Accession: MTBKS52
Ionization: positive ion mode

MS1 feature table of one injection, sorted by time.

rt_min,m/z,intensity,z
16.83,606.592,2.7e1,-
16.83,229.141,1.5e1,-
16.83,672.654,1.5e1,-
16.83,528.555,8.1e0,-
16.84,103.957,2.3e1,-
16.84,112.021,1.7e1,-
16.84,579.562,1.6e1,-
16.84,689.677,1.3e1,-
16.84,215.131,1.9e1,-
16.85,596.613,2.5e1,-
16.85,593.456,1.4e1,-
16.85,585.542,8.0e0,-
16.86,590.560,2.0e1,-
16.86,630.618,1.9e1,-
16.86,147.941,1.2e1,-
16.86,801.551,7.1e0,-
16.87,536.514,1.7e1,-
16.88,566.565,3.0e1,-
16.88,273.176,3.0e1,-
16.88,538.532,1.9e1,-
16.88,359.232,1.9e1,-
16.88,443.334,1.7e1,-
16.88,265.963,1.2e1,-
16.89,594.603,3.1e1,-
16.89,600.552,1.7e1,-
16.89,621.602,1.1e1,-
16.90,393.310,3.0e1,-
16.90,574.541,1.5e1,-
16.90,146.984,3.2e1,-
16.90,576.568,2.2e1,-
16.90,605.573,1.4e1,-
16.90,112.016,1.1e1,-
16.90,184.986,1.1e1,-
16.90,694.721,7.1e0,-
16.91,610.639,2.3e1,-
16.91,658.638,2.1e1,-
16.91,633.616,2.0e1,-
16.91,535.509,1.9e1,-
16.91,124.087,1.3e1,-
16.91,631.596,1.2e1,-
16.91,140.996,9.1e0,-
16.92,548.517,2.1e1,-
16.92,510.514,1.5e1,-
16.92,630.596,1.3e1,-
16.92,170.101,1.3e1,-
16.93,618.599,2.5e1,-
16.93,141.963,2.0e1,-
16.93,596.626,1.6e1,-
16.93,512.524,1.4e1,-
16.94,534.502,2.0e1,-
16.94,576.559,2.0e1,-
16.95,552.564,2.6e1,-
16.95,622.626,2.6e1,-
16.95,602.562,2.3e1,-
16.95,103.957,2.2e1,-
16.95,105.953,1.2e1,-
16.97,438.273,2.2e1,-
16.98,431.336,3.4e1,-
16.98,268.271,3.0e1,-
16.98,146.981,2.9e1,-
16.98,198.186,2.8e1,-
16.98,184.173,1.6e1,-
16.98,449.361,8.1e0,-
16.99,175.149,4.5e1,-
16.99,340.035,4.0e1,-
16.99,282.283,3.6e1,-
16.99,212.199,3.6e1,-
16.99,390.301,3.4e1,-
16.99,240.240,3.4e1,-
16.99,242.210,2.4e1,-
16.99,244.196,1.3e1,-
17.00,193.162,5.6e1,-
17.00,361.338,2.0e1,-
17.01,209.160,2.5e1,-
17.01,486.273,1.8e1,-
17.01,638.671,1.3e1,-
17.01,163.150,1.1e1,-
17.01,653.673,1.1e1,-
17.01,109.108,9.1e0,-
17.02,443.338,1.7e1,-
17.02,588.539,1.3e1,-
17.03,340.670,2.4e1,-
17.03,414.267,1.6e1,-
17.03,584.601,1.0e1,-
17.05,622.626,2.8e1,-
17.05,141.960,1.1e1,-
17.06,674.661,2.1e1,-
17.06,532.379,9.1e0,-
17.06,112.087,8.1e0,-
17.06,146.985,3.7e1,-
17.06,594.600,3.6e1,-
17.06,518.477,1.4e1,-
17.07,648.655,3.0e1,-
17.07,536.528,2.2e1,-
17.07,541.561,1.3e1,-
17.07,659.614,1.1e1,-
17.07,173.082,1.1e1,-
17.08,568.587,2.8e1,-
17.08,590.580,2.6e1,-
17.08,265.965,1.7e1,-
17.08,149.021,8.1e0,-
17.09,111.021,2.5e1,-
17.09,624.654,1.8e1,-
17.09,129.988,1.7e1,-
17.10,594.606,3.7e1,-
17.10,596.608,3.0e1,-
17.10,494.466,1.2e1,-
17.11,600.564,1.6e1,-
17.12,709.525,5.5e1,-
17.12,566.565,4.1e1,1
17.12,576.556,3.4e1,-
17.12,695.499,3.2e1,-
17.12,618.597,3.1e1,-
17.12,616.586,2.3e1,-
17.12,581.581,1.9e1,-
17.12,105.956,1.3e1,-
17.12,706.719,1.0e1,-
17.12,146.982,4.3e1,-
17.12,578.566,3.7e1,-
17.12,563.534,1.4e1,-
17.12,680.735,1.3e1,-
17.13,608.624,4.1e1,1
17.13,666.720,2.0e1,-
17.13,496.483,1.8e1,-
17.13,603.555,1.3e1,-
17.14,608.611,4.9e1,-
17.14,620.613,4.1e1,-
17.14,604.590,3.5e1,-
17.14,540.548,2.8e1,-
17.14,526.549,2.3e1,-
17.14,226.954,2.2e1,-
17.14,549.523,1.6e1,-
17.15,399.312,3.1e1,-
17.15,548.519,2.6e1,-
17.15,630.609,2.1e1,-
17.15,533.492,1.5e1,-
17.15,526.439,1.3e1,-
17.16,602.566,2.3e1,-
17.17,634.630,3.9e1,-
17.17,618.612,3.3e1,-
17.17,582.597,3.2e1,-
17.17,686.207,2.8e1,-
17.17,636.649,2.6e1,-
17.17,699.223,2.1e1,-
17.17,406.329,1.7e1,-
17.17,419.323,3.2e1,1
17.17,524.524,3.2e1,-
17.17,124.088,1.5e1,-
17.17,659.627,1.5e1,-
17.17,707.495,1.2e1,-
17.17,438.379,1.0e1,-
17.17,716.715,1.0e1,-
17.18,531.409,3.0e1,-
17.18,103.960,2.9e1,-
17.18,684.218,2.5e1,-
17.18,512.518,2.1e1,-
17.18,625.641,1.4e1,-
17.18,614.476,1.4e1,-
17.18,751.521,1.2e1,-
17.19,624.662,2.7e1,-
17.19,229.144,2.1e1,-
17.19,635.641,2.0e1,-
17.19,591.571,1.7e1,-
17.20,619.452,1.9e1,-
17.20,147.935,1.3e1,-
17.20,593.444,1.1e1,-
17.21,606.598,3.1e1,-
17.21,660.638,2.2e1,-
17.21,112.088,1.2e1,-
17.22,608.608,4.5e1,-
17.22,620.616,3.8e1,1
17.22,674.670,2.9e1,-
17.22,664.693,2.2e1,-
17.22,676.684,1.9e1,-
17.22,561.527,1.7e1,-
17.22,535.505,1.3e1,-
17.23,580.587,3.7e1,-
17.23,630.598,2.7e1,-
17.23,570.476,2.0e1,-
17.23,534.507,1.8e1,-
17.23,105.954,1.7e1,-
17.23,608.624,3.8e1,-
17.23,419.317,3.2e1,-
17.23,355.287,2.9e1,-
17.23,644.624,2.0e1,-
17.23,451.392,7.1e0,-
17.24,562.540,2.8e1,-
17.24,569.595,1.4e1,-
17.24,102.094,1.3e1,-
17.24,149.932,1.2e1,-
17.24,617.574,1.0e1,-
17.24,657.600,9.4e0,-
17.24,570.626,8.1e0,-
17.25,443.343,3.7e1,-
17.25,596.618,3.5e1,-
17.25,544.485,1.2e1,-
17.25,143.956,7.1e0,-
17.26,129.991,2.2e1,-
17.26,678.709,1.8e1,-
17.26,581.578,1.6e1,-
